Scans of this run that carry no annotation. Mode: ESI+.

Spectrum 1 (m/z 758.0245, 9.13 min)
strong (>30%): 758.0248
medium (5-30%): 115.0779 117.0927 175.1322 186.1271 215.1527 233.1765 255.1611 299.0659 313.1990 371.2445 372.2439 389.2596 429.2815 756.4089 756.5139
weak (<5%): 107.9695 118.0956 149.0475 157.1062 157.1412 170.0319 196.8663 274.1943 291.2165 359.0203 371.2981 447.2971 489.3293 545.3632 733.5064 735.4958 737.5063 738.5073 752.0928

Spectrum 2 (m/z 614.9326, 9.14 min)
strong (>30%): 115.1131 116.0770 125.0843 156.9941 157.1248 173.1201 178.9302 187.0618 203.1297 211.0941 215.1745 216.1525 275.0784 276.9875 295.1904 296.1737 317.9810 331.2395 353.2308 400.7622 489.3557 532.3043 533.3340 566.3738 573.8687 592.9255 594.4025 594.8295 594.9123 602.5488 611.4716 611.9087 612.2789 612.4091 612.9290 613.4301

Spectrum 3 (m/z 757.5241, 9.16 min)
strong (>30%): 757.5245
medium (5-30%): 87.0471 115.0749 116.0792 117.0926 157.1073 158.1096 167.0591 175.1343 231.1552 234.1735 249.8590 292.2104 299.0713 324.9960 329.2134 358.1255 372.2607 454.9352 506.3375 530.4628 563.3767 619.3886 621.4185 679.4775 727.4651 727.9647 737.4987 755.4988
weak (<5%): 176.1355 345.9738 406.2935

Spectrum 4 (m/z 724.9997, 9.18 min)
strong (>30%): 87.0471 117.0925 200.1226 203.1312 261.1696 704.4825 704.9722
medium (5-30%): 115.0778 145.0878 201.1265 229.1473 233.1757 255.1567 262.1712 341.1941 342.2001 349.2652 359.2128 399.2387 417.2504 475.2949 512.3503 515.3179 516.3368 533.3289 649.4229 704.5764 705.4798 707.4622

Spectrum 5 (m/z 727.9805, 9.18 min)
strong (>30%): 727.9811
medium (5-30%): 87.0467 203.1301 704.9813 705.4780
weak (<5%): 103.8599 115.0768 145.0908 204.1366 225.8757 229.1380 255.1532 261.1721 319.2141 341.1918 359.2064 371.2455 372.2344 415.2343 417.2495 418.2505 429.2860 475.2906 533.3288 538.8063 539.3463 591.4083 650.4248 704.4758 725.5731

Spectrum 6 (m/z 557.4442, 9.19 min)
strong (>30%): 557.4445
medium (5-30%): 85.1034 87.0508 98.0698 139.0730 156.0847 175.0326 182.9148 183.9433 193.9795 194.0266 200.1691 219.1593 236.9889 242.8484 253.0653 258.1057 265.1797 279.9140 284.8211 297.0853 359.3003 361.7731 379.1353 385.3187 390.3769 397.3481 413.2356 460.2301 465.9368 467.2980 496.1130 498.4670 515.3301 554.8630 555.3950

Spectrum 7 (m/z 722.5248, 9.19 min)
strong (>30%): 87.0467 117.0914 175.1353 203.1279 341.1961
medium (5-30%): 87.0695 99.0835 115.0746 157.1222 159.1403 175.1642 189.1645 193.1636 200.1266 205.1384 209.1594 233.1740 258.1620 261.1719 268.8211 291.2224 319.2134 349.2544 417.2520 457.2764 475.2913 515.3174 531.3127 533.3480 563.3940 648.4087 649.4261 707.4633 720.4482

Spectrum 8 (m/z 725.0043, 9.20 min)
strong (>30%): 87.0474 145.0888 203.1317 417.2486 704.4794 704.9793
medium (5-30%): 101.0615 107.0881 117.0927 146.0914 157.1238 175.1363 176.1460 200.1232 204.1346 215.1611 233.1761 242.8497 255.1604 284.8202 287.1881 291.2226 341.1992 533.3420 534.3358 591.3800 649.4174 669.4392 705.4699

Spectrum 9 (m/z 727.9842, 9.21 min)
strong (>30%): 727.9852
medium (5-30%): 87.0477 88.0489 145.0899 203.1320 417.2473 533.3347 589.3874 704.4789 704.9829 705.4773 705.9883
weak (<5%): 99.0848 117.0921 119.0958 229.1440 235.2063 284.8203 314.2722 335.7146 360.2301 399.2402 417.2754 443.3274 647.9449 649.4402 650.4341 657.3579 661.9659 670.4734 704.4234

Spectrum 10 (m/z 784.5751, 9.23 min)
strong (>30%): 117.0946 157.1064 175.1365 186.1255 233.1799 505.3505
medium (5-30%): 101.0977 115.0793 133.0937 176.1368 177.1183 200.1256 215.1478 243.1199 255.1599 255.1904 284.8202 291.2197 313.2075 344.7770 359.6502 371.2485 487.3362 488.3279 561.3715 621.4392 634.6312 698.4441 700.1053 737.5193

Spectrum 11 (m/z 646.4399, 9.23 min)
strong (>30%): 646.4369
medium (5-30%): 80.9518 87.0505 117.0984 133.0846 145.0925 157.1237 184.1389 200.1143 217.1760 254.8254 371.2520 385.2475 412.2937 446.7295 453.2913 475.3138 485.3058 501.3154 534.3390 595.4370 617.4316 623.4341 623.9305 624.4439 625.4049 626.3500 632.1096

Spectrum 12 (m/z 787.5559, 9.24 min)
strong (>30%): 787.5590
medium (5-30%): 57.0429 115.0781 117.0945 118.0954 124.0893 132.9906 155.0960 158.1261 175.1364 186.1266 198.1227 219.1815 223.0777 233.1754 234.1744 241.0444 244.1656 284.8209 318.7682 331.2075 332.2133 429.2979 430.2951 447.2984 507.0960 561.3639 563.3956 564.3936 679.4680 735.4967 757.5174 777.5378 779.0963 785.5363 786.0468

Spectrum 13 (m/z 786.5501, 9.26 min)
strong (>30%): 786.5472
medium (5-30%): 117.0921 175.1345 186.1258 233.1785 331.2111 389.2592 680.4696
weak (<5%): 99.0886 117.0371 145.0895 157.1196 224.8826 261.1785 284.8271 313.2042 371.2411 387.2485 399.2458 429.2841 446.2740 447.3016 488.6993 505.3426 545.3782 563.3907 728.4993 738.8484 757.4885 763.0242 763.0626

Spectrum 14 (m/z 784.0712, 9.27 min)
strong (>30%): 99.0835 115.0782 117.0927 159.1394 175.1354 176.1411 186.1221 215.1454 233.1727 291.2156 331.2154 390.2613 429.2885 621.4515 698.4569
medium (5-30%): 107.9660 108.0859 157.1089 157.1258 173.1186 200.1219 234.2160 255.1608 290.7541 331.2669 387.2409 389.2537 447.3132 505.3404 505.4121 545.3694 562.3723 564.3870 621.4146 737.5070 742.5112

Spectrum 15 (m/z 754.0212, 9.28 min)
strong (>30%): 87.0463 117.0920 203.1294 733.9951
medium (5-30%): 88.0497 99.0833 145.0883 171.1020 175.1348 184.8935 200.1219 204.1280 233.1765 255.1630 261.1710 291.2294 319.2118 341.1936 399.2323 417.2452 418.2738 475.2888 487.3301 515.3277 533.3484 647.4089 705.4658 707.4647 733.5011 734.4940 734.9902

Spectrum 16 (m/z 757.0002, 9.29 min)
strong (>30%): 757.0018
medium (5-30%): 87.0463 145.0872 200.1255 203.1312 733.4942 733.9993
weak (<5%): 154.0889 157.1290 175.1362 204.1657 225.8786 229.1433 258.1758 261.1695 341.1982 371.2492 374.7468 387.2213 399.2375 417.2589 476.2921 477.2963 504.1373 533.3444 545.3767 573.3557 649.4186 707.4668 754.0203

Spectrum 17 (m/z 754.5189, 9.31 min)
strong (>30%): 87.0453 88.0495 145.0866 175.1329 200.1250 203.1287 233.1729 261.1703 341.1911 359.2035 400.2411 417.2467 649.4212 733.9969
medium (5-30%): 100.1153 117.0936 146.0883 157.1267 229.1470 255.1601 262.1696 273.1916 284.7054 291.2193 319.2108 399.2393 457.2814 733.4966 734.4949 735.7808 749.3560

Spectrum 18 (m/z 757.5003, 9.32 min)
strong (>30%): 87.0468 115.0739 160.1501 175.1315 190.9025 203.1262 261.1743 262.1705 417.2387 475.3041 733.4940 733.9932 734.5120 755.3204 757.4999
medium (5-30%): 88.0455 101.1063 176.0693 184.8961 191.0216 198.8682 215.0776 221.0839 229.1426 233.1775 244.1653 299.0626 359.0273 451.2769 590.3947 591.3779 710.4821 721.5605 748.3605 755.8240 755.8677

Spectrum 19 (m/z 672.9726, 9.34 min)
strong (>30%): 115.0779 117.0937 157.1215 215.1601
medium (5-30%): 79.0562 99.0866 133.0805 149.1315 162.9091 175.1337 190.9007 222.8787 234.1712 240.0977 302.8055 331.2592 334.2628 353.2329 371.2456 388.8717 429.2832 513.2540 612.3852 623.4294 623.9183 644.0068 646.4224 647.4267 652.4426 653.4526 653.8055 669.9326 670.4303 670.9808

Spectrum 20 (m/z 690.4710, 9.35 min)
strong (>30%): 690.4695
medium (5-30%): 99.0857 115.0767 117.0747 117.0898 124.0899 149.9580 157.1233 162.0552 190.9025 215.1644 235.1701 254.0830 262.1214 313.1993 342.8621 346.8305 355.2854 357.1413 400.7410 407.3181 411.2700 427.2712 429.2928 442.7240 487.3294 520.4354 563.3903 595.2543 603.3913 669.4420 669.9616 679.2618 680.6655 681.9627

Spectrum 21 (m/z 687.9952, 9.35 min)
strong (>30%): 117.0928 157.1218 177.1167 181.1168 184.9925 190.9034 198.8600 208.9155 215.1633 248.0762 255.1573 273.2056 275.0281 324.8153 332.9810 343.7682 353.0445 371.2440 429.2831 520.3990 680.4839 685.4453 686.4396
medium (5-30%): 117.1565 186.0484 284.2225 313.2018 371.1935 382.9903 632.3809 670.4454

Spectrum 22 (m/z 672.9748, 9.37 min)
strong (>30%): 80.9536 99.0820 115.0776 132.9985 157.1246 162.9047 167.0487 173.1569 175.1443 184.8916 191.9054 192.0762 198.1208 214.0564 215.1702 233.1694 235.1832 242.1886 273.2058 281.8492 303.9286 305.9420 331.2434 342.7752 344.7729 353.2215 371.2418 602.9886 652.4488 652.9633 654.9219 669.4318 670.1342 670.4365 670.9434 671.4453

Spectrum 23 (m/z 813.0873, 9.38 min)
strong (>30%): 117.0926 118.0987 175.1337 186.1249 215.1485 233.1758 291.2132
medium (5-30%): 101.0989 117.1106 119.1101 200.1265 213.1732 270.7241 311.1799 313.1982 331.2080 369.7887 389.2495 392.9097 395.8390 448.2964 487.3411 547.3664 561.3464 563.3839 621.4230 679.4713 736.4791 737.5030

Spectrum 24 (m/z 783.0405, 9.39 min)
strong (>30%): 87.0464 200.1220 203.1311 233.1792
medium (5-30%): 88.0516 117.0913 118.0955 133.0902 145.0879 157.1234 175.1369 204.1378 229.1458 255.1552 258.1687 261.1711 284.8168 319.2174 320.2163 341.1956 371.2355 417.2434 493.3456 533.3359 545.3682 576.9592 591.3709 632.4120 649.4011 649.4314 670.5510 707.4568 707.4916 762.5089 763.0227

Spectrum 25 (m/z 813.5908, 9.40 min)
strong (>30%): 99.0831 108.0873 115.0766 117.0929 157.1038 157.1251 175.1338 186.1276 233.1760 234.1855 244.1663 273.1927 291.2171 342.7788 447.3018 505.3333 785.5449 786.0176
medium (5-30%): 79.0706 102.1387 159.1327 176.1624 177.1479 197.1203 264.1863 313.2032 429.2997 482.3016 621.4223 737.4985 781.4988 786.5140

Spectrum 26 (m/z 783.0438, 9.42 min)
strong (>30%): 87.0467 200.1236 203.1281 261.1691 359.2038 762.5201
medium (5-30%): 99.0833 101.0964 117.0895 118.1252 129.0530 145.0886 233.1747 258.1540 262.1765 268.3354 284.8235 319.2205 329.1956 338.2671 373.1014 417.2478 449.3599 475.2811 515.3232 533.3223 589.3504 649.4202 667.7955 707.4566 764.0702 765.4955

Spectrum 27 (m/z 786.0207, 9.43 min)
strong (>30%): 786.0224
medium (5-30%): 87.0462 145.0882 200.1219 203.1288 229.1469 255.1629 258.1630 261.1662 341.1902 345.2311 399.2449 417.2464 762.5245 763.5146 765.5148
weak (<5%): 117.1097 183.1056 200.9375 213.1096 284.0732 284.8177 296.0033 359.2079 675.4408 708.4747 742.9632 763.0084 764.0079 766.5284

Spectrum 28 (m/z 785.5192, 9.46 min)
strong (>30%): 785.5190
medium (5-30%): 87.0476 88.0570 117.0945 133.1062 133.8733 139.0704 145.0863 152.9260 175.1348 195.0048 200.1208 203.1315 208.0779 221.9872 255.1572 258.1626 261.1905 292.0929 317.2159 325.0925 352.9114 359.2066 409.7667 475.2809 487.3371 521.0452 593.5408 704.4805 705.4874 756.4719 762.5009 763.0200 766.5823 782.1852 782.2546

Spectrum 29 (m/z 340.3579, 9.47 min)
strong (>30%): 340.3583
medium (5-30%): 88.0809 102.0911 103.1008 112.0871 114.0911 118.9751 121.1161 130.1271 138.1289 145.1478 147.9707 152.0856 159.1603 161.0418 166.1621 172.1738 174.1279 181.0658 194.0695 200.1986 227.1606 231.2204 237.0056 242.2523 255.1359 275.2686 284.2927 284.3161 295.1824 298.3039 310.1482 338.1809 338.2431 338.2841 338.3418

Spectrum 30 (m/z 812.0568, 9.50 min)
strong (>30%): 87.0460 88.0471 117.0917 145.0870 175.1325 200.1189 203.1278 258.1624 261.1722 457.2805 704.4982 792.0353
medium (5-30%): 115.0751 142.9122 146.0952 164.9193 173.1505 190.9003 203.1796 214.1394 243.1717 268.7669 273.9307 277.0620 319.2103 343.2036 350.9103 438.3086 473.2864 531.2697 550.8379 573.3672 625.0322 627.4598 734.5070 765.4845

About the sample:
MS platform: maxis
Preparation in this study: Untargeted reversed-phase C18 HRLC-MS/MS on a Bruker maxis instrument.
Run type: medium control
Medium: RPMI
Study: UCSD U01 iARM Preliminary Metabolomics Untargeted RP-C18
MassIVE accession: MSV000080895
